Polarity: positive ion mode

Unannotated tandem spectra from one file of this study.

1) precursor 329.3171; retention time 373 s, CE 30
268.2637: 100
98.9848: 63
119.0495: 4
174.9926: 4
60.9656: 4
268.2933: 4
60.8938: 4
268.2336: 3
329.3159: 3
116.9952: 2
96.8643: 2
257.2659: 2
239.7605: 2
315.2594: 2
71.9920: 2
144.9661: 2
163.0813: 2
270.9226: 2
64.9326: 2
145.1879: 2
74.9572: 2
285.7798: 2
119.0802: 1
54.9878: 1

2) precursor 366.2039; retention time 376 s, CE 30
167.0106: 100
210.1106: 78
264.1211: 72
60.0506: 62
96.8652: 55
210.0892: 47
316.2237: 42
96.9932: 41
90.9771: 27
81.0193: 27
234.1452: 25
341.8974: 25
220.1321: 24
332.8786: 24
69.9124: 24
98.9717: 24
87.9894: 22

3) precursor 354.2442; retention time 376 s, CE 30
80.9488: 100
308.1915: 92
179.8342: 85
65.0354: 66

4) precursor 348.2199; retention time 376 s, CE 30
348.2154: 100
208.1314: 3
283.9142: 2
248.1270: 2
180.0994: 2
96.8655: 2
166.9408: 1

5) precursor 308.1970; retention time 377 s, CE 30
59.9959: 100
96.8640: 61
291.1962: 60
90.9775: 38
287.7235: 29
263.2027: 29
193.1229: 26
239.1629: 26
93.0710: 26
55.0742: 25
140.0338: 25
194.1332: 24
247.8872: 24
202.8150: 23
132.0136: 23
119.1382: 23
72.0204: 22

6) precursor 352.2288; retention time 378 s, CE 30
59.9889: 100
96.8664: 51
192.1001: 43
180.1001: 27
62.0090: 20

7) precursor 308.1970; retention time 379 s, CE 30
81.0195: 100
291.1949: 81
96.8647: 60
90.9775: 59
188.0708: 47
137.8706: 44
170.8508: 41
59.9925: 38
52.9847: 38
172.8325: 38
302.1663: 38
305.6838: 37
112.9414: 37
178.2159: 37
73.9455: 37
282.8869: 37
91.0498: 36
118.0384: 36
151.0149: 35
79.0715: 35
56.9384: 34
91.0105: 34
113.9231: 33
88.0087: 33

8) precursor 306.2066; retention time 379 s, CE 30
306.2049: 100
90.9773: 11
60.8922: 7
107.9673: 6
96.8668: 4
52.9497: 3
85.9579: 3
134.0902: 3
93.8902: 3

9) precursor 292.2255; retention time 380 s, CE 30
292.2253: 100
59.9867: 1
96.8660: 1
59.9442: 1
275.2001: 1
165.1279: 1
97.0655: 1
170.8826: 1
228.2484: 1
69.0966: 1

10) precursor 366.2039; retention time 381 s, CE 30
194.1156: 100
196.0939: 76
196.0738: 73
206.1162: 60
167.0105: 58
94.0270: 56
250.8403: 50
146.9430: 43
270.8631: 41
180.0922: 39

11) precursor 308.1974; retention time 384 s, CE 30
248.1628: 100
81.0194: 31
291.1960: 15
94.0275: 12
234.1470: 12
169.8965: 9
290.2104: 7
96.8678: 7
90.9775: 7
54.9203: 7

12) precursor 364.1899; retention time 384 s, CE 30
96.8628: 100
96.8683: 91
263.7833: 82
